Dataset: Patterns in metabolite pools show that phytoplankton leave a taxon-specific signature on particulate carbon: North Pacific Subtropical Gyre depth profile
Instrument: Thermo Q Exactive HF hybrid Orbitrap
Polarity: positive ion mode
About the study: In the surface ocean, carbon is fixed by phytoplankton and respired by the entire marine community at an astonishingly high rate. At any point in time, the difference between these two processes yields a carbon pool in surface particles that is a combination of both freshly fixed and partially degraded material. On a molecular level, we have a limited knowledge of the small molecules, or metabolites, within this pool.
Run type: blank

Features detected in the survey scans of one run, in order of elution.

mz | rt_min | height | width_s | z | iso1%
213.983 | 12.83 | 3.7e5 | 313 | - | -
94.546 | 12.87 | 6.1e4 | 8 | - | -
94.546 | 12.90 | 6.0e4 | 5 | - | -
722.516 | 12.95 | 1.2e5 | 5 | 2 | 80
371.316 | 12.95 | 6.7e4 | 3 | 1 | 34
94.546 | 13.01 | 6.0e4 | 8 | - | -
751.537 | 13.06 | 1.2e5 | 4 | 2 | 86
94.547 | 13.07 | 5.4e4 | 9 | - | -
94.546 | 13.09 | 6.0e4 | 7 | - | -
156.991 | 13.11 | 8.3e4 | 11 | - | -
121.029 | 13.11 | 6.8e4 | 3 | - | -
436.343 | 13.12 | 3.4e5 | 3 | 1 | 28
787.570 | 13.12 | 3.0e5 | 2 | 1 | 51
190.050 | 13.12 | 2.6e5 | 3 | 1 | 8
397.293 | 13.12 | 1.9e5 | 3 | 1 | 26
276.659 | 13.12 | 1.6e5 | 3 | 2 | 33
279.159 | 13.12 | 9.6e4 | 4 | 1 | 18
284.645 | 13.12 | 7.4e4 | 3 | 2 | 34
803.544 | 13.12 | 7.1e4 | 2 | 1 | 52
180.022 | 13.15 | 6.1e4 | 284 | - | -
628.195 | 13.17 | 6.5e4 | 3 | 1 | 46
780.558 | 13.17 | 1.2e5 | 4 | 2 | 83
312.677 | 13.21 | 8.6e4 | 318 | 1 | 10
109.524 | 13.26 | 5.4e4 | 3 | - | -
809.579 | 13.28 | 9.9e4 | 5 | 2 | 99
156.991 | 13.32 | 7.9e4 | 10 | - | -
123.046 | 13.34 | 9.1e4 | 16 | - | -
94.546 | 13.36 | 6.4e4 | 15 | - | -
205.017 | 13.38 | 3.0e5 | 301 | - | -
838.600 | 13.38 | 9.6e4 | 4 | 2 | 95
94.546 | 13.39 | 5.7e4 | 12 | - | -
867.621 | 13.47 | 6.8e4 | 5 | 2 | 91
114.559 | 13.48 | 1.6e5 | 325 | - | -
156.991 | 13.51 | 7.4e4 | 11 | - | -
94.547 | 13.53 | 5.1e4 | 7 | - | -
123.046 | 13.58 | 8.3e4 | 17 | - | -
453.422 | 13.60 | 2.8e5 | 2 | 1 | 27
434.405 | 13.60 | 1.4e5 | 3 | - | -
459.430 | 13.60 | 8.8e4 | 2 | 1 | 28
307.728 | 13.60 | 4.9e4 | 2 | 2 | 37
